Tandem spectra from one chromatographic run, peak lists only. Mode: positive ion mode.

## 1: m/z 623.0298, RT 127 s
177.056 (11), 245.939 (11), 247.935 (8), 269.941 (12), 289.952 (11), 290.927 (11), 331.957 (18), 351.967 (9), 393.971 (30), 413.978 (19), 415.976 (10), 455.985 (17), 475.991 (19), 477.987 (38), 540.006 (100), 541.009 (8), 558.015 (34), 623.031 (79)

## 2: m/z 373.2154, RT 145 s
95.085 (16), 109.102 (19), 110.099 (11), 119.085 (10), 131.080 (8), 133.104 (14), 135.117 (28), 137.089 (10), 138.102 (9), 149.131 (7), 151.040 (9), 151.139 (8), 153.135 (10), 163.020 (9), 167.049 (8), 271.088 (7), 287.057 (100), 288.059 (12)

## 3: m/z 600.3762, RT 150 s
95.085 (3), 104.102 (9), 113.058 (32), 141.052 (6), 143.073 (3), 185.137 (6), 225.152 (3), 253.193 (3), 281.188 (3), 299.205 (3), 343.227 (7), 345.235 (4), 361.237 (19), 368.087 (3), 422.323 (12), 423.320 (5), 598.359 (6), 600.373 (100)

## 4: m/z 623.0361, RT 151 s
245.941 (9), 269.936 (8), 287.952 (8), 289.947 (16), 290.928 (8), 331.954 (19), 333.947 (8), 351.963 (7), 393.971 (21), 413.978 (12), 415.969 (17), 455.986 (17), 475.992 (20), 477.987 (38), 540.003 (100), 541.009 (13), 558.013 (27), 623.028 (83)

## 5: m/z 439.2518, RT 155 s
132.089 (17), 145.025 (14), 203.046 (15), 221.129 (15), 227.147 (12), 255.018 (19), 256.088 (25), 259.178 (26), 275.163 (27), 277.088 (17), 289.052 (40), 293.081 (20), 355.180 (30), 358.091 (17), 397.186 (100), 398.176 (17), 399.193 (39), 437.223 (21)

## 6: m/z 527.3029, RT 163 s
149.135 (17), 163.042 (14), 243.047 (19), 261.273 (15), 263.062 (25), 287.042 (51), 289.056 (100), 290.052 (14), 357.113 (19), 404.232 (16), 481.238 (13), 483.248 (17), 484.252 (19), 485.263 (21), 494.265 (15), 508.179 (12), 524.246 (16), 525.254 (40)

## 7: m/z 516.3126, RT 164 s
147.133 (7), 163.039 (16), 177.053 (14), 204.065 (9), 207.062 (10), 271.060 (100), 272.072 (14), 273.079 (7), 277.003 (10), 293.175 (7), 313.082 (8), 318.121 (10), 355.091 (7), 357.141 (7), 372.120 (7), 392.159 (9), 436.188 (7), 514.300 (9)

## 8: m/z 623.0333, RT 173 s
247.936 (10), 269.940 (10), 287.038 (9), 287.946 (9), 289.053 (46), 289.948 (9), 331.956 (15), 357.203 (16), 393.969 (25), 413.975 (16), 415.971 (15), 455.987 (16), 475.992 (22), 477.988 (32), 540.005 (100), 541.007 (11), 558.017 (34), 623.032 (77)

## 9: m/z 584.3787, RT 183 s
95.085 (2), 104.106 (5), 113.059 (32), 119.086 (3), 121.101 (2), 141.054 (3), 142.059 (5), 143.075 (2), 209.120 (4), 277.180 (17), 328.246 (2), 345.244 (40), 346.246 (10), 347.257 (8), 348.264 (2), 406.335 (8), 407.331 (2), 584.379 (100)

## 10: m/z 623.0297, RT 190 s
124.113 (21), 267.943 (12), 287.950 (15), 289.944 (14), 291.943 (11), 329.961 (10), 331.955 (23), 351.963 (12), 393.970 (25), 413.977 (17), 415.975 (11), 455.988 (23), 475.996 (35), 477.989 (37), 540.007 (100), 541.009 (11), 558.017 (47), 623.031 (88)

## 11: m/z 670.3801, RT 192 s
104.105 (9), 113.059 (59), 114.061 (10), 141.055 (7), 159.113 (11), 277.181 (20), 287.056 (20), 288.066 (8), 345.245 (29), 346.241 (10), 347.253 (8), 404.317 (7), 406.332 (17), 407.328 (8), 626.389 (76), 627.392 (33), 628.391 (11), 670.379 (100)

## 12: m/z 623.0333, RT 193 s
204.976 (10), 245.938 (10), 289.949 (16), 290.929 (13), 309.958 (10), 329.962 (10), 331.955 (20), 351.961 (13), 393.972 (28), 413.977 (13), 415.973 (13), 455.987 (24), 475.997 (21), 477.989 (32), 540.004 (100), 541.006 (15), 558.014 (27), 623.030 (84)

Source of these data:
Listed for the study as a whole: Solanum lycopersicum, Capsicum annuum, Solanum umbelliferum
MS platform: micrOTOF-Q II
Extract: ethyl acetate:methanol:water 2:2:1
Material: stem
Project: 3D Nightshades MTQ
Repository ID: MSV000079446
